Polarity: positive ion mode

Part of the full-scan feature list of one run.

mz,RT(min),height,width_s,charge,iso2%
469.339,43.11,1.0e4,51,-,-
266.232,43.14,3.0e4,37,-,-
253.086,43.14,1.0e4,21,-,-
727.380,43.14,9.4e3,64,-,-
562.343,43.14,8.1e3,27,-,-
1125.724,43.14,6.0e3,17,-,-
378.048,43.14,5.1e3,27,-,-
381.035,43.17,3.5e4,16,-,-
1495.823,43.17,1.9e4,61,-,-
309.997,43.17,1.8e4,21,-,-
540.604,43.17,1.8e4,47,-,-
561.818,43.17,1.3e4,84,-,-
391.284,43.17,1.1e4,25,-,-
378.017,43.17,6.1e3,35,-,-
541.281,43.20,3.4e4,27,-,-
382.029,43.20,2.4e4,22,-,-
610.274,43.20,2.1e4,55,-,-
727.348,43.20,1.3e4,62,-,-
117.590,43.24,1.2e4,20,-,-
253.086,43.24,1.1e4,16,-,-
223.491,43.24,1.1e4,35,-,-
380.028,43.27,3.6e4,57,-,-
463.130,43.27,3.0e4,149,-,-
1104.705,43.27,1.4e4,130,-,-
1101.763,43.27,8.4e3,22,-,-
327.271,43.30,2.0e4,66,-,-
480.156,43.30,1.9e4,35,-,-
381.035,43.33,3.0e4,12,-,-
345.281,43.33,1.1e4,18,-,-
470.357,43.37,2.7e4,142,-,-
1101.733,43.37,1.1e4,14,-,-
363.174,43.37,7.6e3,28,-,-
266.228,43.37,6.1e3,14,-,-
493.116,43.43,1.3e4,22,-,-
811.878,43.43,7.1e3,31,-,-
304.645,43.46,7.8e3,18,-,-
611.277,43.46,7.5e3,14,-,-
309.997,43.50,2.2e4,29,-,-
382.036,43.50,6.6e3,29,-,-
541.281,43.56,3.6e4,68,-,-
188.019,43.56,2.1e4,29,-,-
307.994,43.56,7.1e3,16,-,-
189.018,43.60,1.3e4,37,-,-
188.021,43.60,1.2e4,10,-,-
812.418,43.60,1.1e4,26,-,-
117.591,43.60,9.0e3,20,-,-
266.232,43.63,3.0e4,33,-,-
510.355,43.63,1.4e4,12,-,-
304.646,43.63,1.1e4,18,-,-
188.016,43.66,2.3e4,25,-,-
338.341,43.66,1.9e4,31,-,-
117.589,43.66,1.3e4,24,-,-
559.363,43.66,1.1e4,50,-,-
612.207,43.66,1.0e4,14,-,-
1139.571,43.66,8.6e3,27,-,-
611.264,43.66,6.7e3,31,-,-
381.035,43.69,3.2e4,18,-,-
345.282,43.69,1.6e4,86,-,-
562.320,43.69,8.6e3,39,-,-
377.032,43.73,1.8e4,216,-,-
341.250,43.73,1.2e4,35,-,-
224.185,43.73,7.5e3,21,-,-
266.232,43.76,2.7e4,21,-,-
818.914,43.76,1.2e4,81,-,-
540.622,43.76,9.7e3,37,-,-
1101.765,43.76,7.4e3,14,-,-
380.037,43.79,2.0e4,10,-,-
551.853,43.79,1.8e4,14,-,-
249.206,43.82,1.4e4,66,-,-
235.185,43.82,8.4e3,29,-,-
235.165,43.82,7.2e3,27,-,-
1118.762,43.86,8.8e3,17,-,-
381.026,43.86,6.9e3,41,-,-
381.035,43.89,3.4e4,20,-,-
1102.621,43.89,1.0e4,33,-,-
304.646,43.89,9.3e3,17,-,-
309.997,43.92,1.5e4,8,-,-
405.201,43.92,7.8e3,16,-,-
810.454,43.92,7.4e3,33,-,-
188.016,43.95,2.1e4,29,-,-
338.341,43.95,1.5e4,12,-,-
540.593,43.95,1.4e4,84,3,-
812.415,43.95,1.0e4,12,-,-
327.271,43.99,1.8e4,21,-,-
540.938,43.99,7.8e3,12,-,-
188.021,44.02,9.6e3,15,-,-
117.589,44.05,1.5e4,23,-,-
1142.659,44.05,9.6e3,21,-,-
236.177,44.05,7.0e3,20,-,-
811.440,44.05,6.7e3,43,-,-
253.086,44.11,1.1e4,25,-,-
304.646,44.11,9.9e3,19,-,-
309.997,44.14,1.9e4,17,-,-
189.018,44.14,1.5e4,59,-,-
1101.618,44.18,1.6e4,52,-,-
1140.581,44.18,7.8e3,48,-,-
405.210,44.18,6.2e3,14,-,-
391.284,44.18,6.1e3,12,-,-
1118.762,44.21,9.8e3,19,-,-
311.995,44.21,8.0e3,41,-,-
726.376,44.24,2.0e4,66,-,-
338.341,44.24,1.4e4,14,-,-
117.589,44.24,1.3e4,15,-,-
117.590,44.24,1.2e4,33,-,-
469.347,44.24,7.6e3,27,-,-
235.165,44.24,6.9e3,12,-,-
726.300,44.28,7.2e3,16,-,-
381.035,44.31,3.7e4,13,-,-
607.265,44.31,1.8e4,23,-,-
223.491,44.31,1.2e4,29,-,-
363.174,44.34,6.2e3,21,-,-
308.000,44.37,2.6e4,70,-,-
380.038,44.37,2.0e4,16,-,-
382.029,44.40,2.6e4,66,-,-
188.016,44.40,2.4e4,27,-,-
309.997,44.40,2.2e4,15,-,-
611.277,44.40,6.7e3,13,-,-
811.344,44.40,5.4e3,21,-,-
266.232,44.44,2.6e4,11,-,-
117.589,44.44,1.4e4,19,-,-
1140.620,44.44,8.6e3,17,-,-
611.264,44.44,6.6e3,17,-,-
1119.765,44.47,7.2e3,17,-,-
338.341,44.50,1.2e4,13,-,-
223.494,44.50,1.0e4,42,-,-
143.118,44.50,9.0e3,44,-,-
551.351,44.53,3.0e4,72,-,-
541.281,44.53,2.9e4,13,-,-
327.271,44.53,2.3e4,17,-,-
981.973,44.53,1.5e4,15,-,-
117.589,44.53,1.4e4,25,-,-
249.206,44.53,1.1e4,25,-,-
235.165,44.53,1.1e4,34,-,-
389.112,44.53,7.7e3,23,-,-
381.035,44.56,3.5e4,20,-,-
480.157,44.56,2.1e4,143,-,-
1119.648,44.56,1.2e4,94,-,-
540.622,44.66,7.7e3,28,-,-
810.954,44.66,6.8e3,40,-,-
541.281,44.69,3.0e4,94,-,-
327.271,44.69,2.4e4,20,-,-
379.034,44.69,1.9e4,137,-,-
304.645,44.69,1.1e4,48,-,-
235.173,44.69,1.1e4,36,-,-
540.630,44.69,4.4e3,22,-,-
266.232,44.72,2.9e4,13,-,-
541.615,44.72,1.0e4,17,-,-
382.029,44.75,2.7e4,32,-,-
189.019,44.75,1.1e4,17,-,-
235.185,44.75,7.2e3,20,-,-
308.000,44.78,2.1e4,21,-,-
551.853,44.81,2.1e4,41,-,-
611.277,44.81,6.9e3,18,-,-
726.376,44.84,2.4e4,22,-,-
309.997,44.84,2.3e4,28,-,-
189.015,44.84,1.5e4,60,-,-
1121.732,44.84,1.2e4,49,-,-
376.021,44.84,9.2e3,132,-,-
811.919,44.87,3.2e4,429,-,-
266.232,44.87,2.6e4,41,-,-
540.604,44.87,1.3e4,17,-,-
643.586,44.87,1.2e4,24,-,-
469.339,44.87,6.2e3,20,-,-
981.472,44.90,1.6e4,28,-,-
609.314,44.90,6.8e3,32,-,-
380.022,44.93,2.5e4,423,-,-
537.149,44.93,1.5e4,32,-,-
811.903,44.93,1.4e4,15,-,-
117.591,44.93,1.4e4,9,-,-
405.201,44.93,6.4e3,32,-,-
493.117,44.97,1.3e4,47,-,-
235.165,44.97,1.2e4,9,-,-
464.130,44.97,8.7e3,45,-,-
818.914,45.00,1.3e4,45,-,-
117.589,45.03,1.6e4,15,-,-
304.646,45.03,1.0e4,55,-,-
389.112,45.03,8.9e3,52,-,-
561.860,45.03,7.9e3,32,-,-
811.401,45.06,2.5e4,45,-,-
379.044,45.06,1.1e4,11,-,-
189.019,45.06,8.9e3,21,-,-
540.928,45.06,8.7e3,60,-,-
1101.736,45.09,8.3e3,13,-,-
308.000,45.12,2.5e4,19,-,-
188.019,45.12,2.1e4,30,-,-
380.038,45.12,1.9e4,22,-,-
304.636,45.12,1.4e4,43,-,-
249.206,45.12,1.2e4,41,-,-
812.414,45.12,1.0e4,21,-,-
541.273,45.15,8.7e3,13,-,-
405.209,45.15,7.2e3,20,-,-
628.170,45.15,6.9e3,48,-,-
550.849,45.18,7.5e3,22,-,-
1140.572,45.18,7.4e3,28,-,-
1125.754,45.18,6.8e3,13,-,-
1118.791,45.21,6.0e3,13,-,-
188.016,45.24,2.2e4,39,-,-
630.191,45.24,8.3e3,15,-,-
376.051,45.24,7.3e3,13,-,-
311.994,45.28,6.5e3,22,-,-
